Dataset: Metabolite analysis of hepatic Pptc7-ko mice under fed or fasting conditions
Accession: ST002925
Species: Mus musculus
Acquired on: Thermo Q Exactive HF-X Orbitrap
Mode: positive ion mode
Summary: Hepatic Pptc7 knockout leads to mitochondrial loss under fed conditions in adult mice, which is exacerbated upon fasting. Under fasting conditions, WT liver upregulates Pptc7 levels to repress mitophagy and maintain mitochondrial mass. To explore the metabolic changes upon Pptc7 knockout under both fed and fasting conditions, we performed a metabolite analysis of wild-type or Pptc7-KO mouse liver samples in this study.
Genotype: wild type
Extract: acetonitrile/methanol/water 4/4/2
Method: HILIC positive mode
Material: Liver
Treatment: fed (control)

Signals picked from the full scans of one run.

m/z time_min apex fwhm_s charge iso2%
723.512 6.96 2.8e5 19 - -
291.069 6.97 3.2e6 6 1 -
148.042 6.97 2.6e6 13 - -
286.310 6.97 1.1e6 29 - -
116.071 6.97 6.7e5 18 - -
462.393 6.97 5.6e5 8 - -
343.295 6.97 5.3e5 5 - -
829.052 6.97 4.4e5 5 - -
208.082 6.97 3.9e5 7 - -
191.154 6.97 3.6e5 126 - -
187.053 6.97 2.9e5 5 - -
125.107 6.98 1.6e6 14 - -
196.180 6.98 1.2e6 9 - -
165.113 6.98 6.2e5 186 - -
454.292 6.98 4.7e5 20 - -
169.133 6.98 4.7e5 15 - -
102.034 6.98 3.7e5 16 - -
94.045 6.98 3.4e5 20 - -
101.071 6.98 3.2e5 183 - -
102.128 6.99 2.8e6 14 - -
269.087 6.99 2.6e6 8 1 -
115.123 6.99 1.6e6 17 - -
113.107 6.99 6.2e5 26 - -
842.562 6.99 5.2e5 12 1 -
830.059 6.99 4.0e5 3 1 -
104.107 7.00 2.9e6 5 1 -
256.299 7.00 1.9e6 18 1 -
186.995 7.00 1.9e6 25 - -
817.554 7.00 4.9e5 9 - -
74.061 7.00 4.7e5 16 - -
907.525 7.00 4.2e5 7 - -
91.055 7.00 3.6e5 14 - -
221.131 7.01 2.8e6 8 - -
909.544 7.01 1.9e6 9 1 41
268.998 7.01 9.2e5 12 - -
651.533 7.01 8.5e5 5 1 -
876.551 7.01 8.0e5 8 1 -
885.548 7.01 7.9e5 8 - -
267.116 7.01 7.7e5 12 - -
878.567 7.01 7.6e5 7 1 -
170.092 7.01 5.1e5 12 - -
860.543 7.01 3.9e5 9 1 -
306.263 7.01 3.8e5 8 - -
153.138 7.01 3.5e5 30 - -
882.592 7.01 3.3e5 3 - -
904.588 7.02 2.2e6 6 1 21
625.518 7.02 1.8e6 6 1 -
848.553 7.02 1.2e6 9 - -
853.555 7.02 1.0e6 8 - -
870.541 7.02 9.1e5 8 - -
884.544 7.02 6.1e5 7 - -
563.264 7.02 4.9e5 5 - -
902.572 7.02 4.6e5 3 1 -
218.943 7.02 4.4e5 27 - -
101.108 7.02 3.2e5 3 - -
887.562 7.03 2.5e6 6 1 -
174.149 7.03 7.9e5 14 - -
157.133 7.04 5.1e5 22 - -
363.300 7.05 6.3e5 13 - -
862.628 7.06 1.6e6 6 1 -
824.615 7.06 1.5e6 8 1 -
766.572 7.06 1.4e6 6 1 -
795.570 7.06 1.4e6 10 - -
872.556 7.06 8.9e5 7 - -
812.205 7.06 6.0e5 4 - -
805.053 7.06 5.3e5 7 - -
844.524 7.07 3.4e6 11 1 -
838.628 7.07 2.5e6 6 1 26
860.615 7.07 2.3e6 7 1 -
803.539 7.07 2.0e6 9 - -
852.548 7.07 1.7e6 9 - -
848.613 7.07 1.3e6 6 1 -
821.527 7.07 1.3e6 11 - -
792.588 7.07 1.3e6 8 1 -
826.532 7.07 1.3e6 11 - -
790.572 7.07 9.3e5 8 1 -
818.604 7.07 7.4e5 7 - -
819.608 7.07 6.7e5 5 - -
816.547 7.07 6.5e5 7 - -
886.552 7.07 4.8e5 9 - -
332.279 7.07 4.0e5 9 - -
793.556 7.07 1.5e6 9 - -
140.010 7.07 4.2e5 13 - -
360.075 7.07 4.0e5 8 - -
794.566 7.08 2.8e6 9 - -
818.566 7.08 2.5e6 8 1 -
599.503 7.08 1.4e6 6 1 -
849.558 7.08 6.5e5 8 - -
797.586 7.09 3.0e6 8 - -
800.985 7.09 7.2e5 6 - -
794.604 7.11 2.3e6 8 1 27
742.536 7.11 4.4e5 7 - -
820.522 7.11 2.5e6 9 - -
792.552 7.11 2.4e6 9 - -
630.549 7.11 4.2e5 9 - -
128.143 7.11 3.4e5 16 - -
802.535 7.12 3.5e6 9 - -
798.599 7.12 2.4e6 7 1 -
768.552 7.12 2.1e6 8 1 -
768.588 7.12 2.0e6 7 1 26
